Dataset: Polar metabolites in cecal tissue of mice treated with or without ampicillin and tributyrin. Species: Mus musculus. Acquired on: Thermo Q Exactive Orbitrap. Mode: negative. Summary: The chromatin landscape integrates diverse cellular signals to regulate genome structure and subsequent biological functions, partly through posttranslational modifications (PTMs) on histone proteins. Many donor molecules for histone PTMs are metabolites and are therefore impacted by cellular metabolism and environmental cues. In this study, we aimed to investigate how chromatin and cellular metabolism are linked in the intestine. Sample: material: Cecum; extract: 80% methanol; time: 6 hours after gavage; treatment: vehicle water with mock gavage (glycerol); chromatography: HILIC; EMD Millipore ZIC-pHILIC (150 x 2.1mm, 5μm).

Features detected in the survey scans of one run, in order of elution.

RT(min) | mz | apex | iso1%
13.19 | 141.980 | 9.7e4 | -
13.19 | 300.039 | 9.6e4 | -
13.19 | 170.997 | 9.2e4 | -
13.19 | 228.081 | 9.2e4 | -
13.19 | 283.030 | 6.6e4 | -
13.19 | 290.088 | 6.4e4 | -
13.23 | 323.079 | 1.1e5 | -
13.23 | 88.014 | 8.5e4 | -
13.23 | 252.066 | 7.2e4 | -
13.23 | 366.109 | 6.8e4 | -
13.23 | 137.987 | 6.5e4 | -
13.23 | 244.094 | 5.4e4 | -
13.23 | 200.056 | 4.8e4 | -
13.23 | 348.087 | 4.8e4 | -
13.23 | 586.096 | 3.1e5 | 21
13.23 | 654.341 | 1.3e5 | 27
13.23 | 785.410 | 9.3e4 | 30
13.23 | 540.217 | 4.9e4 | 21
13.26 | 132.030 | 2.5e5 | -
13.26 | 206.031 | 1.4e5 | -
13.26 | 193.035 | 5.4e4 | -
13.26 | 88.068 | 5.0e4 | -
13.26 | 523.271 | 6.4e4 | 18
13.29 | 131.035 | 4.1e5 | 8
13.29 | 283.113 | 3.3e5 | 8
13.29 | 111.009 | 2.2e5 | -
13.29 | 294.993 | 7.1e4 | -
13.29 | 239.115 | 6.8e4 | -
13.29 | 160.061 | 4.3e4 | -
13.32 | 87.045 | 4.8e5 | -
13.32 | 198.050 | 1.6e5 | -
13.32 | 167.013 | 1.1e5 | -
13.32 | 299.087 | 8.9e4 | -
13.32 | 94.981 | 7.2e4 | -
13.32 | 351.074 | 4.7e4 | -
13.32 | 189.088 | 4.5e4 | -
13.33 | 452.140 | 4.9e4 | 14
13.35 | 88.004 | 1.3e5 | -
13.35 | 200.068 | 8.5e4 | -
13.35 | 292.067 | 8.1e4 | -
13.35 | 298.114 | 7.6e4 | -
13.35 | 114.936 | 4.4e4 | -
13.36 | 471.116 | 6.4e4 | 19
13.38 | 74.025 | 4.3e5 | -
13.38 | 287.052 | 3.3e5 | -
13.38 | 142.999 | 2.2e5 | -
13.38 | 310.078 | 1.1e5 | -
13.38 | 283.068 | 6.7e4 | -
13.38 | 271.102 | 6.2e4 | -
13.38 | 55.019 | 4.5e4 | -
13.38 | 218.031 | 4.4e4 | -
13.39 | 665.173 | 7.9e4 | 27
13.39 | 469.101 | 4.3e4 | -
13.39 | 453.106 | 4.3e4 | 19
13.42 | 123.062 | 2.6e5 | -
13.42 | 72.009 | 2.3e5 | -
13.42 | 254.015 | 8.7e4 | -
13.42 | 94.981 | 8.4e4 | -
13.42 | 245.114 | 6.0e4 | -
13.42 | 184.062 | 5.3e4 | -
13.42 | 94.030 | 5.2e4 | -
13.45 | 217.047 | 2.6e5 | -
13.45 | 355.052 | 2.0e5 | 18
13.45 | 186.038 | 1.2e5 | -
13.45 | 122.072 | 1.1e5 | -
13.45 | 166.062 | 9.4e4 | -
13.45 | 84.991 | 5.2e4 | -
13.48 | 142.917 | 1.4e5 | -
13.48 | 140.072 | 7.3e4 | -
13.48 | 86.025 | 5.9e4 | -
13.48 | 257.043 | 4.6e4 | -
13.51 | 140.919 | 2.5e5 | -
13.51 | 181.029 | 1.2e5 | -
13.51 | 306.051 | 1.1e5 | -
13.51 | 262.074 | 7.9e4 | -
13.51 | 321.044 | 7.1e4 | -
13.51 | 131.071 | 4.3e4 | -
13.54 | 327.057 | 2.2e5 | -
13.54 | 191.056 | 1.8e5 | -
13.54 | 123.902 | 1.0e5 | -
13.54 | 335.042 | 8.4e4 | -
13.54 | 135.080 | 6.2e4 | -
13.54 | 299.062 | 5.8e4 | -
13.54 | 203.017 | 5.7e4 | -
13.58 | 142.917 | 2.5e5 | -
13.58 | 293.049 | 9.2e4 | -
13.58 | 203.093 | 8.0e4 | -
13.61 | 243.124 | 8.1e4 | -
13.61 | 134.979 | 7.3e4 | -
13.64 | 112.052 | 4.2e5 | -
13.64 | 154.018 | 1.7e5 | -
13.64 | 271.067 | 1.4e5 | -
13.64 | 149.045 | 1.3e5 | -
13.64 | 313.023 | 1.1e5 | -
13.64 | 211.001 | 7.8e4 | -
13.67 | 111.009 | 1.9e5 | -
13.67 | 214.956 | 1.3e5 | -
13.67 | 216.954 | 1.3e5 | -
13.67 | 192.988 | 1.2e5 | -
13.67 | 161.026 | 5.1e4 | -
13.67 | 56.998 | 5.1e4 | -
13.68 | 808.120 | 8.7e4 | 29
13.70 | 272.944 | 2.8e5 | -
13.70 | 270.946 | 2.8e5 | -
13.70 | 108.013 | 1.7e5 | -
13.70 | 110.036 | 1.5e5 | -
13.70 | 135.081 | 8.2e4 | -
13.70 | 120.057 | 6.1e4 | -
13.70 | 413.071 | 4.2e4 | -
13.73 | 331.053 | 2.6e5 | 11
13.73 | 102.957 | 7.9e4 | -
13.73 | 238.007 | 6.5e4 | -
13.73 | 323.079 | 6.2e4 | -
13.73 | 347.103 | 5.4e4 | -
13.73 | 334.046 | 4.8e4 | -
13.73 | 162.077 | 4.8e4 | -
13.73 | 96.922 | 4.8e4 | -
13.74 | 477.147 | 6.1e4 | 18
13.77 | 174.041 | 4.6e5 | 8
13.77 | 92.928 | 4.2e5 | -
13.77 | 134.895 | 3.6e5 | -
13.77 | 239.004 | 3.5e5 | -
13.77 | 170.833 | 2.7e5 | -
13.77 | 248.945 | 2.6e5 | -
13.77 | 173.082 | 2.3e5 | -
13.77 | 246.947 | 2.3e5 | -
13.77 | 72.999 | 2.2e5 | -
13.77 | 94.925 | 2.2e5 | -
13.77 | 108.902 | 1.2e5 | -
13.77 | 163.073 | 1.1e5 | -
13.77 | 224.980 | 9.4e4 | -
13.77 | 110.899 | 7.9e4 | -
13.77 | 160.062 | 7.7e4 | -
13.77 | 255.087 | 7.3e4 | -
13.77 | 246.057 | 6.7e4 | -
13.77 | 148.950 | 6.3e4 | -
13.77 | 267.072 | 5.6e4 | -
13.77 | 409.079 | 4.8e4 | -
13.80 | 168.018 | 3.4e5 | -
13.80 | 208.935 | 3.1e5 | -
13.80 | 377.086 | 2.3e5 | -
13.80 | 168.836 | 1.7e5 | -
13.80 | 172.830 | 1.6e5 | -
13.80 | 189.004 | 1.5e5 | -
13.80 | 116.035 | 1.3e5 | -
13.80 | 244.046 | 1.0e5 | -
13.80 | 210.932 | 9.2e4 | -
13.80 | 207.051 | 8.7e4 | -
13.80 | 202.998 | 8.5e4 | -
13.80 | 164.836 | 6.1e4 | -
13.80 | 174.829 | 5.7e4 | -
13.80 | 135.895 | 5.3e4 | -
13.80 | 170.997 | 4.9e4 | -
13.80 | 144.030 | 4.7e4 | -
13.80 | 316.981 | 4.6e4 | -
13.80 | 509.138 | 6.5e4 | 24
13.83 | 57.034 | 3.5e5 | -
13.83 | 359.048 | 3.0e5 | 17
13.83 | 83.014 | 1.9e5 | -
13.83 | 181.966 | 1.5e5 | -
13.83 | 88.004 | 1.2e5 | -
13.83 | 377.059 | 1.1e5 | -
13.83 | 326.099 | 1.0e5 | -
13.83 | 183.963 | 5.4e4 | -
13.83 | 236.078 | 5.0e4 | -
13.83 | 88.988 | 4.8e4 | -
13.83 | 244.023 | 4.7e4 | -
13.83 | 245.007 | 4.6e4 | -
13.83 | 88.012 | 4.3e4 | -
13.86 | 320.092 | 3.1e5 | -
13.86 | 162.839 | 2.7e5 | -
13.86 | 209.030 | 2.6e5 | -
13.86 | 271.004 | 2.5e5 | -
13.86 | 231.015 | 2.4e5 | -
13.86 | 105.019 | 2.1e5 | -
13.86 | 82.972 | 2.1e5 | -
13.86 | 228.009 | 1.6e5 | -
13.86 | 132.057 | 1.3e5 | -
13.86 | 286.978 | 8.5e4 | -
13.86 | 379.082 | 7.8e4 | -
13.86 | 133.052 | 5.7e4 | -
13.86 | 121.052 | 5.5e4 | -
13.86 | 127.999 | 5.5e4 | -
13.86 | 275.054 | 4.9e4 | -
13.86 | 171.067 | 4.6e4 | -
13.86 | 100.041 | 4.5e4 | -
13.87 | 521.034 | 1.6e5 | 11
13.87 | 537.008 | 8.3e4 | 11
13.87 | 558.992 | 5.0e4 | -
13.87 | 543.018 | 4.5e4 | -
13.89 | 142.999 | 4.1e5 | -
13.89 | 125.001 | 3.5e5 | -
13.89 | 161.009 | 2.9e5 | -
13.89 | 115.004 | 2.8e5 | -
13.89 | 112.988 | 2.1e5 | -
13.89 | 78.959 | 1.8e5 | -
13.89 | 154.869 | 1.6e5 | -
13.89 | 72.993 | 1.6e5 | -
13.89 | 214.997 | 1.4e5 | -
13.89 | 196.000 | 1.4e5 | -
13.89 | 290.088 | 1.2e5 | -
13.89 | 145.052 | 1.1e5 | -
13.89 | 177.040 | 1.0e5 | -
13.89 | 73.029 | 9.6e4 | -
13.89 | 133.014 | 9.1e4 | -
13.89 | 97.973 | 8.5e4 | -
13.89 | 136.052 | 8.3e4 | -
13.89 | 249.062 | 7.0e4 | -
13.89 | 131.036 | 6.4e4 | -
13.89 | 280.104 | 6.3e4 | -
13.89 | 196.986 | 6.2e4 | -
13.89 | 123.057 | 5.3e4 | -
13.89 | 326.065 | 5.2e4 | -
13.89 | 136.863 | 5.1e4 | -
13.89 | 216.993 | 5.1e4 | -
13.89 | 341.109 | 5.0e4 | -
13.90 | 445.107 | 1.4e5 | 16
13.90 | 447.093 | 1.3e5 | 25
13.90 | 771.064 | 1.0e5 | 19
13.90 | 646.050 | 7.6e4 | 19
13.90 | 787.036 | 4.6e4 | 20
13.92 | 72.999 | 3.2e5 | -
13.92 | 121.030 | 2.8e5 | -
13.92 | 152.872 | 2.2e5 | -
13.92 | 294.993 | 1.8e5 | -
13.92 | 144.006 | 9.7e4 | -
13.92 | 98.974 | 7.9e4 | -
13.92 | 201.802 | 6.3e4 | -
13.96 | 195.811 | 4.5e5 | -
13.96 | 199.805 | 2.7e5 | -
13.96 | 160.842 | 2.6e5 | -
13.96 | 305.045 | 2.0e5 | -
13.96 | 321.083 | 2.0e5 | -
13.96 | 132.868 | 1.9e5 | -
13.96 | 134.865 | 9.5e4 | -
13.96 | 231.517 | 6.4e4 | -
13.96 | 316.034 | 5.9e4 | -
13.96 | 223.109 | 5.7e4 | -
13.99 | 136.892 | 1.4e5 | -
13.99 | 127.006 | 1.4e5 | -
13.99 | 100.004 | 8.5e4 | -
13.99 | 254.034 | 7.4e4 | -
13.99 | 298.024 | 5.6e4 | -
13.99 | 811.589 | 4.8e4 | 83
14.02 | 107.036 | 3.1e5 | -
14.02 | 191.995 | 7.7e4 | -
14.05 | 123.962 | 3.1e5 | -
14.05 | 251.026 | 1.3e5 | -
14.05 | 124.098 | 7.9e4 | -
14.05 | 80.965 | 6.8e4 | -
14.05 | 433.113 | 6.7e4 | -
14.06 | 874.597 | 4.7e4 | -
14.08 | 124.052 | 3.9e5 | -
14.08 | 146.059 | 1.4e5 | -
14.08 | 111.947 | 1.3e5 | -
14.08 | 63.962 | 1.0e5 | -
14.08 | 123.918 | 8.9e4 | -
14.08 | 250.020 | 8.1e4 | -
14.08 | 206.082 | 8.1e4 | -
14.09 | 874.096 | 4.6e5 | 31
14.09 | 543.042 | 2.7e5 | 15
14.09 | 668.057 | 1.6e5 | 20
14.09 | 793.071 | 1.3e5 | 22
14.11 | 81.953 | 1.7e5 | -
14.11 | 93.973 | 4.9e4 | -
14.15 | 413.135 | 1.7e5 | -
14.15 | 123.828 | 9.4e4 | -
14.15 | 106.981 | 9.3e4 | -
14.15 | 270.076 | 8.4e4 | -
14.15 | 124.187 | 5.4e4 | -
14.18 | 109.041 | 3.6e5 | -
14.18 | 123.963 | 3.1e5 | -
14.18 | 110.036 | 2.2e5 | -
14.21 | 126.031 | 2.5e5 | -
14.21 | 112.023 | 1.4e5 | -
14.21 | 332.044 | 1.0e5 | -
14.21 | 177.040 | 5.7e4 | -
14.21 | 112.040 | 5.2e4 | -
14.24 | 299.025 | 1.4e5 | -
14.24 | 270.029 | 7.4e4 | -
14.24 | 140.072 | 6.9e4 | -
14.24 | 172.098 | 6.5e4 | -
14.24 | 171.078 | 6.1e4 | -
14.24 | 80.975 | 5.6e4 | -
14.24 | 134.865 | 5.6e4 | -
14.24 | 320.066 | 5.5e4 | -
14.27 | 123.902 | 1.4e5 | -
14.27 | 125.900 | 5.2e4 | -
14.27 | 138.987 | 4.8e4 | -
14.30 | 103.999 | 1.8e5 | -
14.30 | 254.034 | 8.3e4 | -
14.30 | 298.023 | 5.3e4 | -
14.34 | 316.034 | 1.9e5 | -
14.34 | 232.046 | 1.2e5 | -
14.34 | 88.004 | 6.4e4 | -
14.34 | 521.034 | 1.5e5 | 15
14.34 | 771.064 | 1.2e5 | 19
14.34 | 450.129 | 1.0e5 | 17
14.34 | 537.008 | 8.2e4 | 11
14.34 | 646.050 | 7.8e4 | 15
14.34 | 787.037 | 5.4e4 | 21
14.37 | 202.072 | 1.3e5 | -
14.37 | 264.109 | 8.1e4 | -
14.37 | 138.020 | 5.6e4 | -
14.37 | 174.041 | 5.3e4 | -
14.37 | 558.991 | 4.7e4 | 10
14.37 | 543.019 | 4.4e4 | 9
14.40 | 271.004 | 3.0e5 | -
14.40 | 294.993 | 1.5e5 | -
14.40 | 286.978 | 1.1e5 | -
14.40 | 206.031 | 7.7e4 | -
14.40 | 105.019 | 7.4e4 | -
14.40 | 146.018 | 6.9e4 | -
14.40 | 327.087 | 6.8e4 | -
14.40 | 239.140 | 6.7e4 | -
14.40 | 176.056 | 5.8e4 | -
14.43 | 113.036 | 3.2e5 | -
14.43 | 231.099 | 1.1e5 | -
14.43 | 208.986 | 1.1e5 | -
14.43 | 189.077 | 1.1e5 | -
14.43 | 205.072 | 5.8e4 | -
14.43 | 170.021 | 5.4e4 | -
14.43 | 226.012 | 5.0e4 | -
14.43 | 269.014 | 5.0e4 | -
14.43 | 205.035 | 4.9e4 | -
14.43 | 236.005 | 4.8e4 | -
14.43 | 242.067 | 4.2e4 | -
14.46 | 111.009 | 4.3e5 | 6
14.46 | 142.999 | 2.7e5 | 6
14.46 | 59.014 | 2.2e5 | -
14.46 | 145.052 | 1.7e5 | -
14.46 | 254.015 | 1.5e5 | -
14.46 | 114.020 | 1.5e5 | -
14.46 | 132.057 | 1.3e5 | -
14.46 | 95.025 | 9.2e4 | -
14.46 | 92.026 | 9.2e4 | -
14.46 | 136.052 | 8.5e4 | -
14.46 | 121.052 | 8.4e4 | -
14.46 | 94.981 | 8.3e4 | -
14.46 | 122.036 | 7.6e4 | -
14.46 | 88.004 | 6.6e4 | -
14.46 | 166.023 | 6.4e4 | -
14.46 | 134.036 | 6.2e4 | -
14.46 | 170.997 | 6.1e4 | -
14.46 | 130.041 | 5.9e4 | -
14.46 | 86.025 | 5.7e4 | -
14.46 | 90.010 | 5.5e4 | -
14.46 | 120.057 | 5.5e4 | -
14.46 | 108.020 | 5.3e4 | -
14.46 | 171.067 | 5.2e4 | -
14.46 | 82.030 | 4.9e4 | -
14.46 | 118.041 | 4.8e4 | -
14.46 | 123.057 | 4.7e4 | -
14.46 | 110.025 | 4.5e4 | -
14.46 | 172.958 | 4.5e4 | -
14.46 | 137.036 | 4.3e4 | -
14.46 | 278.043 | 4.3e4 | -
14.50 | 121.030 | 2.2e5 | 9
14.50 | 115.040 | 1.1e5 | -
14.50 | 161.009 | 1.1e5 | -
14.50 | 199.034 | 5.6e4 | -
14.50 | 138.987 | 5.3e4 | -
14.50 | 466.124 | 3.5e5 | 17
14.50 | 473.163 | 5.4e4 | 15
14.53 | 119.035 | 2.2e5 | -
14.53 | 105.019 | 1.1e5 | -
14.53 | 144.006 | 1.1e5 | -
14.53 | 256.086 | 8.0e4 | -
14.53 | 180.067 | 7.7e4 | -
14.53 | 159.066 | 7.3e4 | -
14.53 | 383.047 | 5.6e4 | -
14.53 | 224.057 | 5.5e4 | -
14.53 | 809.100 | 4.3e4 | 29
14.56 | 198.008 | 1.2e5 | -
14.56 | 318.076 | 4.8e4 | -
14.57 | 787.118 | 1.5e5 | 30
14.57 | 533.136 | 6.6e4 | 21
14.57 | 730.091 | 5.7e4 | 19
14.59 | 145.052 | 9.0e4 | -
14.59 | 107.045 | 4.4e4 | -
14.60 | 556.165 | 4.2e5 | 22
14.60 | 451.087 | 6.9e4 | -
14.62 | 68.014 | 5.4e4 | -
14.63 | 471.071 | 3.1e5 | 15
14.63 | 541.122 | 1.1e5 | -
14.63 | 599.068 | 4.8e4 | -
14.63 | 688.100 | 4.8e4 | 26
14.65 | 105.019 | 1.4e5 | -
14.66 | 583.094 | 1.1e5 | 12
14.66 | 559.132 | 5.3e4 | 18
14.68 | 179.997 | 2.0e5 | 7
14.68 | 215.992 | 1.8e5 | -
14.68 | 143.035 | 5.1e4 | -
14.69 | 536.067 | 2.6e5 | 18
14.69 | 503.119 | 1.9e5 | 20
14.69 | 546.069 | 7.4e4 | -
14.69 | 445.981 | 5.5e4 | 17
14.71 | 240.045 | 1.3e5 | -
14.71 | 243.018 | 6.0e4 | -
14.71 | 130.087 | 5.6e4 | -
